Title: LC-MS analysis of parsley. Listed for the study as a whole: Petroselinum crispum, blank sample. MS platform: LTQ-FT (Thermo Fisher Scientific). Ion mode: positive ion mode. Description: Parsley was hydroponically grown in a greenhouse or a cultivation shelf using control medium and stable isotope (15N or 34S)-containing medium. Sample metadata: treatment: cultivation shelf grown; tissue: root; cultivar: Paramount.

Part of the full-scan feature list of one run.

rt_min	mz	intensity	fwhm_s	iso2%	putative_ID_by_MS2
93.13	522.355	3.3e5	88	-	C26H53NO7P+
93.13	619.410	6.2e4	107	-
93.43	193.086	1.5e5	70	-
94.00	677.021	1.9e4	281	-
94.61	239.212	7.5e3	143	-
94.90	284.201	5.1e4	71	-	C19H26NO+
95.18	391.263	1.9e5	89	-
95.18	318.206	2.1e4	71	-
95.48	613.689	1.8e4	161	-
95.48	171.076	9.9e3	143	-
96.38	326.211	1.5e5	54	-	C21H28NO2+
96.38	964.826	4.0e4	547	-
96.38	563.831	2.0e4	285	-
96.68	641.562	2.4e4	161	-
96.68	654.539	1.8e4	179	-
96.98	684.202	4.3e4	217	-
96.98	685.205	3.5e4	410	-
96.98	686.204	2.7e4	448	-
96.98	1120.612	2.7e4	284	-
97.28	808.419	2.1e5	53	-
97.28	407.257	2.4e4	127	-
97.56	953.861	2.3e4	127	-
97.56	734.457	1.2e4	358	-
97.86	327.271	2.1e5	656	-
97.86	653.533	3.4e4	532	-
98.79	610.184	2.4e5	264	45
98.79	355.069	3.5e4	264	-
98.79	631.113	3.2e4	264	-
98.79	624.201	2.3e4	104	-
98.79	271.187	1.8e4	394	-
99.09	371.100	2.3e4	192	-
99.40	282.279	2.9e5	102	-	C18H36NO+
99.40	599.409	2.3e5	66	-
99.40	951.844	2.1e5	66	53
99.40	345.280	3.7e4	120	-
99.40	1105.720	3.1e4	140	-
99.40	652.151	2.1e4	140	-
99.59	666.603	1.2e6	48	23
99.59	643.587	4.3e5	48	-
99.59	640.564	3.9e5	66	-
99.59	639.556	3.1e5	66	-
99.59	442.335	1.4e5	66	-
99.59	614.741	6.8e4	389	-
99.59	562.073	5.7e4	427	-
99.59	561.194	5.4e4	437	-
99.59	537.536	5.3e4	66	-
99.59	324.206	2.8e4	84	-
99.89	569.360	1.7e5	84	-
100.19	328.286	7.5e4	151	-
100.19	613.697	2.8e4	445	-
100.49	651.157	6.0e4	203	-
100.49	967.422	5.2e4	456	-
100.79	409.274	6.6e5	67	-	C27H37O3+
100.79	962.244	6.0e4	224	-
101.02	391.263	1.7e6	67	-	C27H35O2+
101.02	547.361	1.1e5	86	-
101.02	591.384	6.7e4	103	-
101.02	570.459	6.1e4	138	-
101.02	518.462	4.4e4	407	-
101.30	592.549	2.2e5	54	-
101.30	610.564	3.9e4	269	-
101.60	603.416	3.6e5	88	-
101.60	952.840	6.7e4	71	-
101.60	487.360	6.0e4	174	-
101.60	503.327	4.9e4	138	-
101.60	747.088	4.2e4	389	-
101.91	443.335	6.0e4	203	-
101.91	677.021	4.5e4	498	-
101.91	198.185	4.4e4	258	-
101.91	494.289	1.3e4	138	-
102.18	565.154	4.0e4	258	-
102.49	1286.184	7.2e4	125	-
102.49	644.591	7.2e4	143	-
102.49	953.856	5.3e4	160	-
102.79	666.603	2.9e5	161	23
102.79	407.259	9.8e4	72	-	C27H35O3+
102.79	1286.161	6.9e4	142	-
103.09	425.267	8.5e4	107	-	C27H37O4+
103.39	560.322	4.0e4	335	-
103.69	600.415	3.3e5	48	-
103.69	599.409	3.0e5	59	-
104.18	423.289	3.5e6	41	-	C28H39O3+
104.18	517.718	7.0e4	220	-
104.18	271.188	5.9e4	167	-
104.18	675.754	5.7e4	407	-
104.37	413.324	5.9e4	77	-
104.37	612.646	4.5e4	167	-
104.67	851.251	2.9e5	66	-
104.67	852.252	2.8e5	48	-
104.67	565.153	4.1e4	77	-
105.60	843.099	6.9e3	70	-
